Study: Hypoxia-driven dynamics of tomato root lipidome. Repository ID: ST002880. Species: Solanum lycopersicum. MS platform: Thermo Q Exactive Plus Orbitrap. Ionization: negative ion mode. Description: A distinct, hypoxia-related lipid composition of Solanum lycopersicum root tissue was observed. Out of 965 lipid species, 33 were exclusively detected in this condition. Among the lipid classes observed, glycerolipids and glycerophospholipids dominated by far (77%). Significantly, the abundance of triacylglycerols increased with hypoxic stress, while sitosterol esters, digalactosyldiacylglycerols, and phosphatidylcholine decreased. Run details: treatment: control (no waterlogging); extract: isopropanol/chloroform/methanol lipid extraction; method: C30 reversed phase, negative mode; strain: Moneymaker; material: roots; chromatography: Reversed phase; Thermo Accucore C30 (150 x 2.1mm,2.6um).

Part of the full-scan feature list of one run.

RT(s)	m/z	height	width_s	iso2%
1589	175.8654	6.6e4	10	-
1589	167.8334	6.5e4	10	-
1589	131.8751	6.1e4	13	-
1589	384.9355	5.6e4	6	-
1590	313.0788	2.6e5	8	-
1590	186.8873	1.5e5	16	-
1590	223.0282	1.4e5	8	-
1590	158.8921	8.1e4	26	-
1592	239.0596	3.2e5	8	-
1592	165.0399	2.2e5	8	-
1592	112.9448	2.1e5	34	-
1595	112.9807	2.1e5	26	-
1595	913.7143	1.8e5	7	-
1597	197.8073	1.5e5	16	-
1597	195.8103	1.1e5	18	-
1598	199.8044	8.7e4	11	-
1598	643.1788	7.7e4	11	-
1600	176.9125	1.2e5	6	-
1602	113.0231	3.1e5	8	-
1602	112.9977	9.7e4	41	-
1603	239.0596	3.8e5	6	-
1603	313.0788	2.6e5	6	-
1603	165.0399	2.1e5	8	-
1603	223.0281	1.4e5	6	-
1605	927.7301	1.7e5	8	17
1607	669.6197	2.8e5	8	-
1607	112.9455	2.1e5	8	-
1611	113.0239	1.6e5	11	-
1611	915.7302	1.5e5	6	-
1613	112.9802	2.6e5	34	-
1613	112.9806	2.3e5	44	-
1613	112.9977	1.0e5	24	-
1615	210.9159	7.8e4	195	-
1615	336.8557	7.5e4	26	-
1616	221.8784	3.3e5	44	-
1616	239.0596	2.5e5	6	-
1620	167.8332	8.8e4	11	-
1621	384.9355	6.2e4	15	-
1623	249.9637	3.2e5	13	-
1623	163.8393	3.0e5	11	-
1623	165.8364	2.7e5	13	-
1623	264.9344	1.0e5	13	-
1623	190.8586	1.0e5	26	-
1623	129.8780	6.5e4	11	-
1623	174.8280	5.8e4	24	-
1624	192.8559	7.4e4	26	-
1626	239.0594	3.3e5	6	-
1626	313.0786	2.3e5	6	-
1626	165.0399	2.2e5	6	-
1626	223.0280	1.1e5	8	-
1626	359.0841	6.3e4	5	-
1626	285.0654	5.1e4	13	-
1628	113.0230	3.1e5	46	-
1628	683.6346	1.7e5	6	-
1631	915.7297	3.8e5	7	-
1633	597.1887	2.4e5	198	-
1636	239.0595	3.4e5	7	-
1636	313.0786	2.8e5	7	-
1636	165.0399	2.1e5	7	-
1636	223.0280	1.6e5	7	-
1641	941.7451	3.8e5	6	-
1642	929.7453	1.3e5	15	-
1644	112.9802	2.2e5	36	-
1646	697.6507	2.2e5	8	-
1647	112.9976	9.4e4	26	-
1649	955.7608	4.2e5	8	27
1650	929.7455	1.7e5	6	-
1652	239.0595	2.9e5	6	-
1652	313.0787	2.6e5	6	-
1652	165.0399	1.7e5	6	-
1652	192.8896	1.4e5	127	-
1654	943.7606	3.8e5	7	-
1655	113.0238	2.0e5	8	-
1655	112.9717	5.1e4	44	-
1659	103.0386	2.3e5	167	-
1659	112.9449	2.0e5	21	-
1659	243.8534	1.4e5	120	-
1659	248.8343	5.8e4	44	-
1659	214.9088	5.0e4	114	-
1660	955.7608	4.3e5	7	-
1660	184.8890	2.5e5	140	-
1660	248.8493	1.4e5	78	-
1663	711.6661	1.1e5	10	-
1663	112.9976	7.9e4	21	-
1667	218.8774	3.3e5	136	-
1667	228.9055	1.7e5	146	-
1667	213.9102	1.3e5	143	-
1667	157.8999	1.1e5	41	-
1668	246.8524	1.4e5	54	-
1668	250.8470	8.5e4	55	-
1670	943.7607	4.3e5	7	-
1672	168.8353	2.1e5	110	-
1673	957.7765	2.2e5	6	-
1676	112.9804	2.1e5	47	-
1678	969.7764	4.4e5	6	-
1678	113.0238	1.8e5	13	-
1678	112.9976	9.1e4	7	-
1678	321.8697	6.7e4	73	-
1678	198.8803	6.6e4	109	-
1680	241.8563	2.0e5	102	-
1680	319.8727	2.0e5	104	-
1680	725.6822	1.6e5	7	-
1680	158.8921	1.1e5	153	-
1683	156.9800	1.8e5	141	-
1686	187.1332	5.5e4	218	-
1688	113.0230	2.8e5	19	-
1688	112.9805	2.4e5	49	-
1688	983.7923	1.8e5	10	27
1689	172.8292	1.5e5	115	-
1689	397.8889	6.2e4	42	-
1689	192.8778	5.3e4	120	-
1691	224.8799	3.6e5	122	-
1691	189.8882	1.6e5	125	-
1691	196.8783	1.5e5	120	-
1691	190.8794	8.1e4	86	-
1691	161.8847	5.1e4	50	-
1694	739.6973	1.2e5	7	-
1694	195.8788	6.2e4	122	-
1698	281.8985	5.2e4	115	-
1701	113.0236	2.8e5	8	-
1701	112.9977	1.3e5	23	-
1701	997.8078	1.1e5	6	-
1701	174.8282	7.7e4	44	-
1706	280.8983	3.2e5	93	-
1706	985.8078	1.3e5	7	-
1706	194.8775	1.0e5	128	-
1706	193.8787	9.6e4	117	-
1706	249.0849	6.2e4	39	-
1707	248.9710	9.5e4	107	-
1707	146.9221	6.8e4	8	-
1709	112.9450	2.3e5	29	-
1709	753.7138	1.4e5	6	-
1712	112.9803	2.6e5	49	-
1712	250.9645	1.5e5	114	-
1714	248.9468	1.3e5	109	-
1714	112.9975	8.6e4	21	-
1714	161.8885	5.9e4	91	-
1715	216.8791	4.9e5	130	-
1715	188.8870	2.3e5	128	-
1715	187.8880	2.3e5	141	-
1715	160.9173	1.0e5	300	-
1715	598.1913	8.4e4	200	-
1715	285.0316	8.3e4	89	-
1715	164.8881	7.2e4	136	-
1715	191.8830	5.3e4	62	-
1715	167.0340	5.1e4	47	-
1717	190.8876	3.6e5	133	-
1717	170.8323	3.2e5	123	-
1717	314.0972	1.3e5	162	-
1717	320.0599	1.2e5	123	-
1717	127.0363	9.9e4	81	-
1717	167.8334	8.1e4	15	-
1717	248.9430	5.2e4	88	-
1719	146.9648	2.1e5	126	-
1719	113.0239	1.8e5	8	-
1719	224.9989	5.4e4	62	-
1720	293.0492	1.3e5	106	-
1722	767.7288	2.6e5	6	-
1722	520.9099	8.0e4	65	-
1724	116.9195	3.4e5	15	-
1724	154.0135	5.3e4	101	-
1727	117.9350	3.1e5	104	-
1727	113.0230	3.0e5	15	-
1727	407.1688	2.4e5	118	-
1727	146.9223	7.6e4	23	-
1727	112.9724	5.2e4	62	-
1728	112.9462	1.8e5	8	-
1730	248.8359	6.9e4	8	-
1732	112.9802	2.2e5	39	-
1732	248.9494	1.0e5	99	-
1732	225.1129	6.4e4	211	-
1732	408.1721	5.9e4	136	-
1732	243.9529	5.2e4	109	-
1733	781.7446	1.6e5	6	-
1733	355.0737	7.4e4	122	-
1735	261.1344	1.1e5	896	-
1737	112.9450	2.1e5	29	-
1738	112.9976	9.6e4	36	-
1740	146.9223	6.7e4	16	-
1741	144.0266	2.0e5	78	-
1741	113.0239	1.5e5	6	-
1741	286.0270	9.0e4	104	-
1741	234.9235	8.4e4	112	-
1741	249.0905	6.0e4	10	-
1743	264.9344	2.8e5	102	-
1743	294.9503	2.3e5	102	-
1743	162.8873	6.1e4	106	-
1745	248.8323	8.0e4	58	-
1746	119.9456	8.9e4	131	-
1748	170.9433	2.8e5	129	-
1748	129.9745	1.2e5	34	-
1748	172.9404	7.7e4	126	-
1748	260.9662	5.1e4	62	-
1749	272.0195	8.2e4	94	-
1749	194.8825	7.2e4	101	-
1749	103.9751	6.3e4	62	-
1751	113.0229	3.1e5	15	-
1753	287.8662	4.0e5	215	-
1753	286.8653	2.3e5	143	-
1753	227.9815	2.0e5	611	-
